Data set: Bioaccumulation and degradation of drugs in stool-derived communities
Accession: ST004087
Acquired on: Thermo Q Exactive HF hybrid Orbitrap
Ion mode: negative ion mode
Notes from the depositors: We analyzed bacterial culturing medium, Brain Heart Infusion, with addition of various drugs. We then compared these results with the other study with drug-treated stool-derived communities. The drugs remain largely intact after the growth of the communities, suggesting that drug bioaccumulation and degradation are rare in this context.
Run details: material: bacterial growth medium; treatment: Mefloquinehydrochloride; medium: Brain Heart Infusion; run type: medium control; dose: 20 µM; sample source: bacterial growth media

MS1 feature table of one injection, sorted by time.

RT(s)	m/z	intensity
103	291.083	1.4e5
103	345.038	1.4e5
103	267.010	1.3e5
103	496.276	1.3e5
104	567.197	7.5e5
104	366.014	6.3e5
104	245.114	5.0e5
104	386.132	4.8e5
104	402.129	4.5e5
104	273.146	3.5e5
104	233.154	3.5e5
104	370.101	3.5e5
104	488.179	2.7e5
104	490.195	2.7e5
104	358.199	2.5e5
104	235.082	1.9e5
104	363.029	1.8e5
104	78.274	1.7e5
104	467.089	1.5e5
104	244.094	1.5e5
104	79.956	1.5e5
104	112.051	1.1e6
104	169.098	6.7e5
104	383.132	6.7e5
104	476.179	6.1e5
104	471.185	3.3e5
104	475.159	2.5e5
104	299.125	2.3e5
104	349.075	2.1e5
104	347.111	2.0e5
104	244.130	1.9e5
104	292.083	1.9e5
104	281.026	1.8e5
104	187.018	1.5e5
104	236.999	1.3e5
104	188.002	1.1e6
104	78.023	8.8e5
104	201.088	6.0e5
104	167.082	5.2e5
104	408.117	4.3e5
104	267.060	3.4e5
104	204.981	2.9e5
104	201.033	2.2e5
104	328.152	1.9e5
104	313.650	1.9e5
104	116.544	1.7e5
104	192.033	1.6e5
104	78.275	1.4e5
105	541.173	1.3e6
105	281.088	1.2e6
105	78.025	9.3e5
105	512.157	8.1e5
105	155.082	7.0e5
105	136.991	5.4e5
105	540.177	4.9e5
105	139.051	4.0e5
105	411.153	3.3e5
105	350.051	2.8e5
105	200.069	2.7e5
105	421.135	2.6e5
105	364.067	2.5e5
105	433.135	2.1e5
105	220.065	2.0e5
105	310.551	1.9e5
105	127.050	1.9e5
105	116.542	1.9e5
105	453.072	1.7e5
105	279.060	1.5e5
105	407.017	1.4e5
105	403.129	1.4e5
105	277.185	1.3e5
105	425.241	1.0e6
105	191.049	8.9e5
105	298.997	6.4e5
105	399.152	6.1e5
105	458.146	6.0e5
105	474.094	4.7e5
105	141.019	3.5e5
105	526.227	3.1e5
105	413.168	2.8e5
105	312.067	2.7e5
105	247.039	2.1e5
105	263.104	2.0e5
105	349.013	1.5e5
105	232.932	1.4e5
105	519.185	1.3e5
105	297.055	1.3e5
106	321.109	9.9e5
106	291.099	9.2e5
106	148.043	8.5e5
106	329.135	6.8e5
106	411.225	5.8e5
106	305.042	3.2e5
106	187.941	2.2e5
106	314.136	2.0e5
106	385.173	1.9e5
106	312.129	1.6e5
106	356.183	1.4e5
106	358.145	3.8e5
106	362.092	3.3e5
106	373.123	1.7e5
106	428.143	1.6e5
106	382.087	1.5e5
106	290.034	1.5e5
106	190.072	1.8e5
106	202.018	1.7e5
106	514.252	1.3e5
106	174.023	1.3e5
107	425.143	1.6e5
107	328.188	8.3e5
107	290.115	6.9e5
107	348.178	5.4e5
107	94.994	5.3e5
107	356.122	5.1e5
107	360.178	2.8e5
107	336.120	2.3e5
107	362.193	2.0e5
107	453.211	1.7e5
107	311.987	1.4e5
108	162.042	4.2e5
108	113.035	1.3e6
108	338.110	1.7e5
109	165.078	6.4e5
109	250.057	3.5e5
109	204.051	2.5e5
109	188.933	1.4e5
109	158.057	1.3e5
109	186.113	1.1e6
109	294.029	2.6e5
109	309.101	2.3e5
109	102.948	2.2e5
109	184.074	2.1e5
109	350.143	1.9e5
109	114.019	1.8e5
109	211.082	1.7e5
109	282.156	1.5e5
109	342.106	1.2e6
109	146.938	1.1e6
109	224.114	3.2e5
109	262.091	1.6e5
109	212.104	1.5e5
110	143.045	1.0e6
110	241.083	5.4e5
110	319.078	3.5e5
110	169.061	1.9e5
110	119.034	7.4e5
110	184.061	6.9e5
110	245.078	5.1e5
110	133.077	1.5e5
111	313.114	3.5e5
111	745.358	8.5e5
111	99.044	4.6e5
111	245.114	2.5e5
111	426.244	2.3e5
111	174.933	2.1e5
111	197.056	1.7e5
111	216.087	1.7e5
111	298.054	1.6e5
111	405.115	1.3e5
112	275.039	4.5e5
112	215.049	3.3e5
112	154.062	1.9e5
112	323.098	1.7e5
112	191.997	1.4e5
112	187.042	1.4e5
112	101.024	7.7e5
112	255.072	4.6e5
112	261.088	2.8e5
112	485.262	1.7e5
112	467.252	1.3e5
112	101.004	1.3e5
112	200.056	3.9e5
112	209.104	2.4e5
112	263.058	1.4e5
113	229.119	4.5e5
113	600.250	1.5e6
113	356.256	1.1e6
113	191.001	1.1e6
113	164.057	7.5e5
113	426.150	4.8e5
113	61.987	4.6e5
113	348.133	3.9e5
113	455.167	1.6e5
113	352.151	1.5e5
113	376.225	1.4e5
113	311.081	1.4e5
113	391.024	1.3e5
114	124.062	8.1e5
114	389.157	6.7e5
114	389.097	5.0e5
114	551.215	4.2e5
114	375.152	3.6e5
114	209.049	3.6e5
114	519.210	3.3e5
114	366.131	1.7e5
114	326.092	1.4e5
114	419.113	1.3e5
114	336.120	9.3e5
114	588.269	5.1e5
115	518.226	4.7e5
115	566.284	2.0e5
115	265.066	1.7e5
115	584.368	1.7e5
115	540.268	1.5e6
115	427.137	9.7e5
115	271.145	6.0e5
115	441.199	4.2e5
115	285.084	2.8e5
115	370.198	2.5e5
115	505.267	1.9e5
115	167.001	1.8e5
115	351.094	1.8e5
115	514.198	1.6e5
115	271.111	1.6e5
115	327.081	1.5e5
115	313.079	1.4e5
115	265.019	1.1e6
115	68.995	9.3e5
115	361.162	9.2e5
115	116.071	8.8e5
115	152.023	8.1e5
115	61.987	5.7e5
115	172.097	5.4e5
115	132.056	4.9e5
115	175.024	4.7e5
115	303.060	4.6e5
115	353.067	3.9e5
115	397.209	3.4e5
115	296.957	2.9e5
115	245.086	2.3e5
115	416.204	2.0e5
115	135.970	1.9e5
115	248.080	1.6e5
115	479.062	1.4e5
115	232.083	1.4e5
115	396.117	1.4e5
116	201.034	1.5e6
116	128.035	1.5e6
116	263.081	1.1e6
116	228.101	7.6e5
116	429.145	7.4e5
116	472.194	6.6e5
116	157.036	6.1e5
116	265.077	4.3e5
116	327.029	3.7e5
116	108.019	2.9e5
116	404.183	2.8e5
116	113.803	2.6e5
116	552.199	2.5e5
116	311.065	2.4e5
116	82.953	2.4e5
116	477.197	2.4e5
116	325.081	2.2e5
116	113.806	2.2e5
116	385.148	2.2e5
116	204.070	2.1e5
116	194.012	1.8e5
116	498.290	1.6e5
116	267.010	1.4e5
116	262.120	1.3e5
116	363.029	1.3e5
116	737.245	1.3e5
116	103.003	1.3e5
116	152.986	1.1e6
116	466.148	3.8e5
116	425.205	3.5e5
116	211.028	3.1e5
116	303.120	1.8e5
116	430.183	1.5e5
117	471.262	2.5e5
117	295.091	2.0e5
117	226.145	1.3e5
117	228.069	1.3e5
117	629.237	4.0e5
117	390.240	2.4e5
117	291.103	2.0e5
117	264.084	1.9e5
117	331.022	1.5e5
117	402.152	1.4e5
117	226.083	1.3e5
118	200.092	6.0e5
118	293.114	5.6e5
118	429.199	4.6e5
118	570.351	3.7e5
118	386.157	3.1e5
118	131.034	3.1e5
118	373.034	3.0e5
118	252.948	2.8e5
118	494.178	2.7e5
118	572.273	2.3e5
118	173.071	2.1e5
118	521.226	2.0e5
118	426.236	1.7e5
118	473.278	1.4e5
118	350.091	1.3e5
118	201.088	1.4e6
118	174.040	4.1e5
118	290.071	3.2e5
118	323.092	2.8e5
118	315.081	2.7e5
118	112.962	2.6e5
118	381.152	2.2e5
118	602.321	1.9e5
118	237.161	1.7e5
118	181.017	1.6e5
118	257.089	1.3e5
118	202.072	6.1e5
118	154.980	4.2e5
118	311.140	3.4e5
118	181.098	1.9e5
119	255.072	1.4e6
119	188.092	6.5e5
119	182.068	1.8e5
119	275.059	1.6e5
119	571.355	1.5e5
119	225.061	1.1e6
119	94.980	1.0e6
119	231.044	9.4e5
119	313.114	9.3e5
119	338.110	8.7e5
119	61.987	5.6e5
119	477.247	4.9e5
119	213.034	3.9e5
119	71.013	3.5e5
119	363.129	3.3e5
119	283.120	3.2e5
119	439.293	3.1e5
119	114.055	2.8e5
119	185.056	2.8e5
119	198.077	2.6e5
119	522.304	2.6e5
119	143.034	2.2e5
119	296.100	2.1e5
119	149.045	1.8e5
119	163.061	1.8e5
119	187.018	1.4e5
119	722.374	1.3e5
120	158.045	1.2e6
120	184.072	8.0e5
120	285.113	5.3e5
120	113.024	4.5e5
120	456.233	4.4e5
120	325.152	3.5e5
120	219.077	3.5e5
120	250.133	2.8e5
120	378.217	2.3e5
120	169.098	2.0e5
120	62.284	2.0e5
120	98.035	1.8e5
120	271.130	1.8e5
120	62.283	1.8e5
120	123.056	1.8e5
120	271.145	1.5e5
120	287.110	1.4e5
120	241.083	9.7e5
120	367.105	5.4e5
120	242.052	4.3e5
120	368.194	4.1e5
120	414.200	3.0e5
120	493.315	2.5e5
120	393.098	2.3e5
120	275.071	2.3e5
120	275.045	2.2e5
120	404.171	2.0e5
120	431.192	1.7e5
120	405.236	1.6e5
120	366.109	1.5e5
120	123.565	1.3e5
121	298.130	4.1e5
121	317.125	3.5e5
121	530.239	2.6e5
121	248.023	2.4e5
121	411.108	2.1e5
121	557.258	1.8e5
121	258.052	1.8e5
121	399.225	1.7e5
121	427.293	1.4e5
121	590.251	1.4e5
121	306.157	8.9e5
121	625.303	4.8e5
121	388.209	2.6e5
121	198.088	2.5e5
121	157.014	1.9e5
121	468.246	1.6e5
121	352.163	1.8e5
122	214.083	1.4e6
122	340.224	1.3e6
122	89.024	1.3e6
122	279.148	4.7e5
122	60.793	4.3e5
122	343.096	3.8e5
122	60.792	3.7e5
122	244.169	3.6e5
122	458.263	3.2e5
122	299.034	3.1e5
122	690.384	3.0e5
122	406.235	2.5e5
122	199.181	2.3e5
122	306.167	2.2e5
122	311.159	2.1e5
